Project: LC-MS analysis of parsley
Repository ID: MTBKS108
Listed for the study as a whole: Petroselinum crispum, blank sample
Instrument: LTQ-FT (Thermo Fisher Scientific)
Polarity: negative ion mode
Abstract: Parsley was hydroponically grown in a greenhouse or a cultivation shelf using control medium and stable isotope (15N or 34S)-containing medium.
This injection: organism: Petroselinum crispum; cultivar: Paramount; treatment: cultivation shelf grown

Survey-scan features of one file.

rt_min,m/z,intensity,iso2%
24.88,1043.363,1.7e4,-
24.88,480.494,1.6e4,-
24.88,671.968,1.6e4,-
24.88,559.452,1.5e4,-
24.88,482.427,1.3e4,-
24.88,480.172,1.2e4,-
24.91,375.106,7.2e4,38
24.91,457.156,6.9e4,-
24.91,473.151,6.9e4,-
24.91,385.139,5.9e4,84
24.91,732.178,5.4e4,-
24.91,385.127,4.6e4,-
24.91,385.141,3.9e4,-
24.91,962.255,3.7e4,-
24.91,424.146,3.4e4,-
24.91,501.183,2.1e4,-
24.91,518.466,1.7e4,-
24.91,715.244,1.7e4,-
24.91,613.696,1.6e4,-
24.91,966.134,1.5e4,-
24.91,560.761,1.4e4,-
24.91,345.466,1.3e4,-
24.91,561.637,1.3e4,-
24.94,570.150,4.3e4,-
24.94,539.125,2.0e4,-
24.94,614.156,2.0e4,-
24.94,485.199,1.3e4,-
24.94,519.590,1.2e4,-
24.97,661.183,5.6e4,-
24.97,437.097,2.1e4,-
25.01,545.209,2.6e4,-
25.08,635.241,7.5e4,-
25.08,622.221,1.5e4,-
25.11,387.114,1.5e4,-
25.23,295.103,2.7e4,-
25.27,547.188,5.8e4,4
25.27,693.246,1.8e4,-
25.31,795.277,4.4e4,9
25.35,775.398,3.3e4,8
25.35,377.256,2.8e4,-
25.35,440.251,1.3e4,-
25.42,381.130,2.6e4,-
25.58,420.097,5.7e4,4
25.62,517.177,1.3e4,5
25.71,562.119,1.3e4,-
25.95,402.125,2.0e4,-
26.03,606.161,4.2e4,5
26.03,635.240,1.6e4,-
26.03,677.069,1.3e4,-
26.07,368.099,2.9e4,-
26.10,295.103,4.2e4,-
26.10,425.130,2.5e4,-
26.10,469.120,2.5e4,-
26.18,693.245,1.6e4,-
26.25,875.267,5.1e4,10
26.25,691.230,1.3e4,-
26.29,429.161,1.5e4,-
26.37,409.171,3.2e4,-
26.63,517.177,3.0e4,4
26.67,348.076,1.8e4,-
26.71,478.059,3.2e4,8
26.76,489.001,1.3e4,-
26.84,469.120,2.0e4,-
26.84,425.130,2.0e4,-
26.88,535.167,2.3e4,-
26.93,461.130,6.2e4,-
26.93,409.171,5.1e4,2
26.93,368.099,3.7e4,-
26.97,606.161,5.6e4,-
27.01,429.161,2.8e4,-
27.01,537.146,2.0e4,-
27.01,441.161,1.3e4,-
27.14,348.076,1.5e4,-
27.18,457.156,2.3e4,3
27.18,911.289,1.5e4,-
27.18,535.081,1.3e4,9
27.22,411.151,3.6e4,-
27.22,517.177,3.0e4,-
27.22,675.199,1.3e4,-
27.27,749.235,2.7e4,8
27.27,513.146,1.3e4,-
27.31,587.183,3.8e4,5
27.43,763.214,1.9e4,-
27.43,925.267,1.4e4,16
27.43,429.161,1.4e4,-
27.51,939.247,7.1e4,12
27.51,449.130,1.4e4,-
27.55,419.120,1.4e4,-
27.58,347.098,6.9e4,-
27.58,535.167,1.5e4,-
27.62,597.113,2.6e4,-
27.62,861.228,1.4e4,-
27.66,461.130,5.8e4,-
27.69,409.172,4.1e4,-
27.69,597.204,2.5e4,-
27.69,487.167,2.3e4,-
27.69,753.304,1.4e4,-
27.73,483.112,1.4e4,-
27.73,399.142,1.2e4,-
27.80,411.151,2.7e4,-
